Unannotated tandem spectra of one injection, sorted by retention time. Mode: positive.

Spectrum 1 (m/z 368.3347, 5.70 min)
strong (>30%): 307.2641 308.2952 366.1388
medium (5-30%): 102.0900 106.0826 121.1098 144.1349 149.0526 167.0386 210.0293 226.1574 243.1361 268.1067 312.0931 322.1370 324.1992 351.2459 366.3451

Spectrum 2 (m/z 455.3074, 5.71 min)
strong (>30%): 266.1111
medium (5-30%): 125.0954 149.0670 153.1287 156.0728 157.1377 163.1150 165.1297 177.1994 182.1240 204.1186 207.1377 212.1638 217.0773 227.1330 262.0536 268.1230 279.1960 281.2295 283.1733 286.2865 289.1800 292.1935 299.1709 313.2749 377.9048 413.2722 414.2578 416.1983 419.2353 419.2662 420.3579 421.2960 430.2885 439.3237 441.2260

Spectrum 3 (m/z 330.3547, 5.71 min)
strong (>30%): 149.0598 163.0757
medium (5-30%): 91.0519 105.0329 111.0614 113.0967 119.0504 150.0614 171.0632 181.1219 197.1546 223.0199 257.2418 282.8923 287.2933 292.3090 294.2156 295.2020 313.2073

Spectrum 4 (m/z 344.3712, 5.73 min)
strong (>30%): 163.0756
medium (5-30%): 91.0563 102.0906 105.0323 107.0493 115.0375 115.0524 119.0485 120.0521 149.0595 149.0889 150.0639 150.1346 164.0779 185.2117 217.0100 217.1979 251.1118 253.2144 291.2291 305.1774 309.2037 327.2544 328.3159 329.3275 342.3722

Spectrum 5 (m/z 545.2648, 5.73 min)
strong (>30%): 95.0813 133.0817 143.0913 151.1130 161.1177 177.0962 227.1343 228.2082 233.0741 255.2908 289.1665 291.1952 295.1986 314.1792 333.7802 335.1364 335.8465 371.2213 389.2543 407.2285 442.9924 449.3419 462.1596 468.4983 469.2560 471.2923 479.4489 500.4745 507.4728 507.9701 508.4945 510.0154 524.1702 532.4001 536.9006 543.2997

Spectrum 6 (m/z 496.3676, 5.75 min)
strong (>30%): 184.0732
medium (5-30%): 108.0441 124.9974 133.0945 141.1242 148.0832 175.0938 178.1216 183.1557 185.0746 186.0786 225.2195 228.2070 244.1074 252.1294 252.1999 265.1913 271.2606 277.7198 283.1800 311.2997 315.1667 413.3722 419.2460 434.2732 455.0283 455.2913 459.2621 461.2839 461.3650 465.2850 474.8239 478.3338 479.3160 481.3445 493.3305

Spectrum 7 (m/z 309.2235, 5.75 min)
strong (>30%): 193.1214
medium (5-30%): 107.0586 123.0435 133.1050 153.1238 194.1248 208.1520 243.0803 277.2164 291.1982 293.2151
weak (<5%): 247.2072 292.2153

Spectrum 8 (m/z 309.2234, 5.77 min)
strong (>30%): 193.1217
medium (5-30%): 122.0216 123.0450 125.0922 135.9969 146.0988 151.1106 161.1304 165.1261 181.1246 194.1285 201.1161 209.1284 213.0829 229.0848 229.2064 247.2109 249.1506 263.1923 291.1921 293.2114

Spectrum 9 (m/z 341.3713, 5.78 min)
strong (>30%): 102.0920 105.0336 163.0760 296.2952
medium (5-30%): 117.0894 164.0813 173.1001 186.2197 187.1460 205.1226 227.1241 246.1712 275.2503 291.1511 295.0894 297.2993 325.2811 339.1097 339.2912

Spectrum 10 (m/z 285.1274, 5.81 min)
strong (>30%): 105.0315 163.0753
medium (5-30%): 98.9838 103.0728 106.0365 111.1180 113.0946 117.0915 127.1094 153.0869 155.0438 164.0780 169.1263 247.2429 251.1842 267.1590 268.3019
weak (<5%): 107.0402 235.2092

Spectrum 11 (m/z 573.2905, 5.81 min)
strong (>30%): 289.1531 307.0947
medium (5-30%): 133.0878 171.0996 217.1447 227.1170 227.1994 228.1998 245.1459 267.7421 271.7159 290.1623 291.1823 293.2062 297.2037 306.7562 307.1640 307.1951 308.0980 308.2658 313.1581 329.1615 340.3503 347.7997 368.2127 386.2170 408.7085 428.4265 433.6562 435.3553 470.7430 474.2651 516.6053 518.9895 526.3346 527.9916

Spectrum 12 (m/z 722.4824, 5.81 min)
strong (>30%): 227.2009 719.4721 719.9727 720.4637
medium (5-30%): 109.1063 133.0858 163.0795 217.1001 220.1286 228.2029 243.1236 277.0939 278.1340 293.1696 309.1601 331.1686 360.9734 371.2302 376.1830 393.2097 429.2005 461.2838 496.2944 642.9208 653.8456 659.3782 663.4175 680.3826 682.3622 699.9106 702.9645 710.9476 711.4471 713.9274 718.9953 720.9667

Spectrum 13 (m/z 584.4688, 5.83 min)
strong (>30%): 227.1998 575.9269 576.4296
medium (5-30%): 227.1181 266.1180 312.1984 334.2112 337.1062 340.3560 341.3706 343.3130 358.3311 373.3465 374.3286 375.3198 428.4019 434.6712 496.8119 505.2777 529.3630 541.4201 551.3185 556.3762 565.5870 567.3646 569.3362 572.6197 576.9284 579.3665 582.3353 582.8470

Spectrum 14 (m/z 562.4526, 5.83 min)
strong (>30%): 553.9114 554.4101
medium (5-30%): 105.0317 227.1990 228.2030 296.3342 312.1965 340.3557 346.7820 373.3479 374.3252 402.3604 410.8174 429.4147 437.2390 453.2699 453.8203 476.3934 543.3602 554.9185 555.0088 555.4164 556.6591 556.9858 557.9861 559.3491 560.3871 560.6882

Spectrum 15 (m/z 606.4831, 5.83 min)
strong (>30%): 184.1769 227.1998 228.2008 337.0983 340.3554 355.7271 399.2740 400.2406 403.7078 416.3762 467.1050 593.3541 595.4224 597.7144 597.9363 598.4382 598.9523 599.0402 599.4072 599.6846 600.8860 603.3173 603.4059 604.5206

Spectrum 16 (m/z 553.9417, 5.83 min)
strong (>30%): 133.0863 177.1061 210.1243 227.1277 227.2024 285.0399 300.2861 309.1671 315.1914 324.7774 340.3555 355.8040 360.3115 367.2444 388.3102 391.8167 412.3178 416.3712 428.4091 441.4789 456.8570 509.7506 521.3657 525.6415 527.9916 540.4999 545.2341 545.3409 547.3019 550.8831 551.8654

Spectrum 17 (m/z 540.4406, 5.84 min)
strong (>30%): 531.9007 532.4034
medium (5-30%): 183.1773 227.1988 289.6822 340.3545 346.2956 374.3219 375.3227 380.2700 388.3322 417.3796 490.7550 498.4979 498.8646 509.9995 511.0083 516.3059 519.5120 526.3599 532.8992 538.0642

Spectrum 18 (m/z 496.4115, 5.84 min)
strong (>30%): 184.0738 487.8695 488.3712
medium (5-30%): 104.1070 105.1177 124.9978 185.0773 227.2011 228.2010 282.3075 292.2085 296.3326 313.2715 340.3643 341.3582 346.7883 360.3026 372.3470 388.3401 402.3533 488.8770 489.3796
weak (<5%): 131.0850 147.1243 233.1622 289.6875 324.7650 390.8165 411.2890 444.4164 465.8598 471.1529

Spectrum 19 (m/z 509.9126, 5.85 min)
strong (>30%): 133.0878 177.1148 227.1999 233.1349 243.1516 259.2355 268.2955 296.3294 303.2044 311.7700 312.3297 324.7720 333.1921 340.3515 341.3554 346.2979 372.3391 380.2545 390.8135 393.2577 404.7911 413.3277 416.3759 428.4289 447.3887 447.4181 454.8841 465.8641 466.8387 494.2848 506.8522 508.3349 508.3655

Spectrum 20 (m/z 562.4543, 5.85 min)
strong (>30%): 227.1989 340.3575 553.9067 554.4114 560.6801
medium (5-30%): 127.1094 228.2085 248.1873 250.2053 330.3097 337.1000 346.2960 360.3211 370.8690 398.3013 402.1395 416.3778 431.2377 468.3242 474.4051 539.3082 542.9803 554.9092 555.0042 555.3487 556.6626 556.9863 557.3570

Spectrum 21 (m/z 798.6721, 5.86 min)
strong (>30%): 227.2007 248.1859 282.3155 296.3294 336.2368 380.2593 424.2789 518.3253 519.3187 574.3883 653.4340 795.5370
medium (5-30%): 116.1066 133.0889 158.9673 165.0837 171.0009 171.0997 189.1136 229.1149 233.1531 249.1937 255.1353 262.0440 301.0950 337.2362 344.2642 363.2094 399.0436 437.2284 471.6882 518.3784 576.4856 656.4207 760.4601 790.5052

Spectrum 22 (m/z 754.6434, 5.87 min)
strong (>30%): 99.1002 157.9837 184.0717 227.1211 227.1997 248.1870 282.9559 292.2102 296.3319 297.3254 316.0887 336.2345 337.2446 365.1367 373.2313 666.5450 724.4594 744.4507
medium (5-30%): 116.1082 175.1149 221.1327 290.0768 298.1986 299.0438 301.1860 331.2462 377.2172 377.2867 381.2554 415.7849 488.4487 550.2595 562.4566 600.8928 610.1587 632.2333

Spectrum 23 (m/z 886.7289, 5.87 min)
strong (>30%): 115.0759 115.0972 133.0889 193.1193 197.1072 235.0878 257.0506 282.3131 292.2989 295.2260 296.3303 301.0860 320.2129 328.3142 336.2408 380.2618 424.2874 425.2929 512.3665 512.7671 534.4573 578.5002 591.1127 599.3002 629.1327 721.9250 742.4855 856.9913 884.7772
medium (5-30%): 211.0938 227.2008 236.1743 295.9951 299.3292 522.4012 528.3436

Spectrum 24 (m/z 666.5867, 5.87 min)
strong (>30%): 116.1046 123.0803 128.9608 227.2001 269.1298 282.3142 296.3260 311.3113 328.3220 345.8670
medium (5-30%): 134.0954 149.1351 159.9816 180.0079 190.1415 248.1861 273.9918 294.1441 294.3180 297.3393 312.3354 346.6994 356.3574 359.0383 414.9056 415.2701 435.7704 510.9005 525.7054 557.7654 575.8365 643.0168 644.8381 658.4144 664.3295 665.0112

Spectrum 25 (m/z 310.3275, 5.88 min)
strong (>30%): 184.0744 280.2993 287.9811 292.3004 293.2106
medium (5-30%): 91.0538 109.1054 135.0433 143.1745 149.0200 179.1154 212.1320 238.1215 271.2603 272.8838 278.1108 281.3093 282.3275 289.2714 293.3063 307.2265 308.2240

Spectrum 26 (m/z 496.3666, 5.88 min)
strong (>30%): 104.1052 184.0743 478.3169
medium (5-30%): 109.9850 124.9982 127.0802 133.0820 136.9212 139.1120 154.0749 161.1228 166.0661 177.1121 178.1163 183.1719 186.1030 215.0522 227.1942 229.0908 242.0584 242.1729 248.1653 265.1589 275.1579 277.2019 279.1197 293.1663 308.1891 327.1951 336.2306 343.2909 361.1964 443.3147 472.1503 486.8956 487.8656

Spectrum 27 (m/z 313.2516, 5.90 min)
strong (>30%): 149.0596
medium (5-30%): 105.0319 105.0705 106.0837 109.1007 121.1054 132.0999 148.8681 151.1155 161.9921 167.1388 180.1120 187.1502 231.2022 237.2173 243.2167 249.2222 251.1812 257.2387 271.0903 273.1302 279.2320 293.2089 296.3055 298.2158 310.3065 311.3241

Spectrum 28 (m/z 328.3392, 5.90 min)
strong (>30%): 310.3100
medium (5-30%): 280.3007 285.2783 286.2796 292.3052 311.3121
weak (<5%): 91.0557 105.0358 110.0997 121.0998 135.1150 149.0618 151.0960 153.0672 225.2225 267.2736 268.2785 282.1506 283.0797 293.3004 295.1850 303.2939 304.9344 310.2693 317.0154 323.1797

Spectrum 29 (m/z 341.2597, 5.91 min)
strong (>30%): 105.0335 163.0755
medium (5-30%): 106.0372 164.0797 339.3390

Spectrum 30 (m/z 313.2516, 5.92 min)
strong (>30%): 105.0319 106.0842 149.0596 255.2338
medium (5-30%): 118.9469 121.0310 122.0327 149.0250 150.0616 160.9967 167.0684 174.0353 207.2123 251.0080 253.0184 275.2867 279.2291 280.2237 297.1424 299.0576 311.3122

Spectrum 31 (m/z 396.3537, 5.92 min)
strong (>30%): 239.1467 379.3047
medium (5-30%): 133.0858 141.1624 177.1121 195.1241 229.2124 240.1539 273.2437 380.3083
weak (<5%): 185.1921 188.0965 207.0549 210.1215 222.9903 296.1834 296.2968 336.2950 381.3129 387.6642 394.3555

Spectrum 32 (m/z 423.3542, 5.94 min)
strong (>30%): 322.3108
medium (5-30%): 133.0866 160.1326 177.1105 185.1917 229.2165 283.1746 323.3124
weak (<5%): 109.1028 110.0707 156.0787 157.0755 182.1644 190.1196 221.1395 252.0327 266.1701 273.2421 277.7199 322.2156 365.1245 380.2970 413.3320 421.2188

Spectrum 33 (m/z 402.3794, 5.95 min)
strong (>30%): 283.2633
medium (5-30%): 91.0576 105.0298 121.0332 145.0458 149.0599 193.1194 219.1328 222.1451 237.8088 243.0618 284.2679 285.2689 297.3033 327.1809 331.2572 359.1553 362.3613 385.2645 399.0955 400.3818 400.8410

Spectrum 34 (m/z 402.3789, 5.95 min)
strong (>30%): 283.2620
medium (5-30%): 128.1156 130.9781 151.0984 157.1079 179.1048 239.2348 279.2294 284.2657 285.2715 287.1418 340.3212 359.1465 369.2284 384.2155 400.2563 400.3561

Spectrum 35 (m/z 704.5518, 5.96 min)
strong (>30%): 365.1364
medium (5-30%): 105.0348 114.1012 144.0753 163.0756 175.1333 366.1393 483.3358 687.4882
weak (<5%): 91.0557 99.0437 161.1153 179.1075 184.1365 193.9769 213.1700 229.1421 245.1554 265.1675 273.1796 303.1561 342.2531 364.2826 368.1328 373.0970 376.2064 394.2172 426.3264 453.3083 460.2470 515.3026 537.3018 555.9031 564.7271 672.4354 700.3528

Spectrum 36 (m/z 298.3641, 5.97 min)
strong (>30%): 257.2449 258.2503
medium (5-30%): 96.0882 117.0909 123.1178 145.1008 156.1797 158.1937 163.1495 167.1131 182.9782 186.2193 215.1805 218.1920 233.1956 237.2218 239.2368 240.2342 259.2611 261.1565 275.2537 279.1729 279.2260 281.1429 293.2617 295.0211

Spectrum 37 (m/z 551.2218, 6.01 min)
strong (>30%): 105.0335 149.0593 193.0860
medium (5-30%): 111.0808 133.0874 148.9118 150.0625 163.0821 177.1088 181.1006 193.1388 194.0921 221.1357 227.2008 255.0973 277.1518 278.2253 295.1510 295.2022 295.7353 299.1711 341.1050 358.7861 361.7257 365.2319 377.2213 381.2245 390.2286 463.9781 519.0079 527.4948 535.9984 544.9037 545.3994 548.4658 549.3394

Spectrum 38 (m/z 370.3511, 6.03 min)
strong (>30%): 106.0904 107.0895 120.1029 121.1055 123.1201 153.1338 178.0767 194.1902 211.1344 216.1851 249.0402 268.2697 273.8604 283.2673 297.2452 299.1987 309.2778 310.2808 310.3072 311.3024 313.1443 323.2086 335.0577 352.2860 353.2672 355.1614 366.8943
medium (5-30%): 279.2302 280.2390 324.3268 326.3420 354.3437

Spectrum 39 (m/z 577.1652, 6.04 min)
strong (>30%): 149.0238 193.0485 365.1342 385.0885 559.3907 567.9169 574.1682
medium (5-30%): 116.0848 133.0913 145.0793 153.0993 155.0711 160.9917 163.1456 177.1096 225.0526 233.1935 253.1513 292.8398 326.0742 329.2231 329.7681 341.0685 341.6943 363.2664 371.1143 443.3108 459.2837 539.8303 545.4109 560.4595 566.9131 567.4262 568.9304 575.1769 575.3307

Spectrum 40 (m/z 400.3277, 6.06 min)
strong (>30%): 163.0755 271.1535
medium (5-30%): 105.0329 106.0366 121.0631 133.0827 164.0800 203.1258 226.2133 271.1985 272.1573 273.1579 277.2132 283.2612 349.2920 383.2814 384.2811 392.2499
weak (<5%): 119.0445 147.0833 171.0997 171.1179 209.1174 227.1991 233.1888 252.0106 296.2909 297.3040 302.1945 355.3112 366.3745

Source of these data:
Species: Homo sapiens
Instrument: maXis
This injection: material: skin swab
Project: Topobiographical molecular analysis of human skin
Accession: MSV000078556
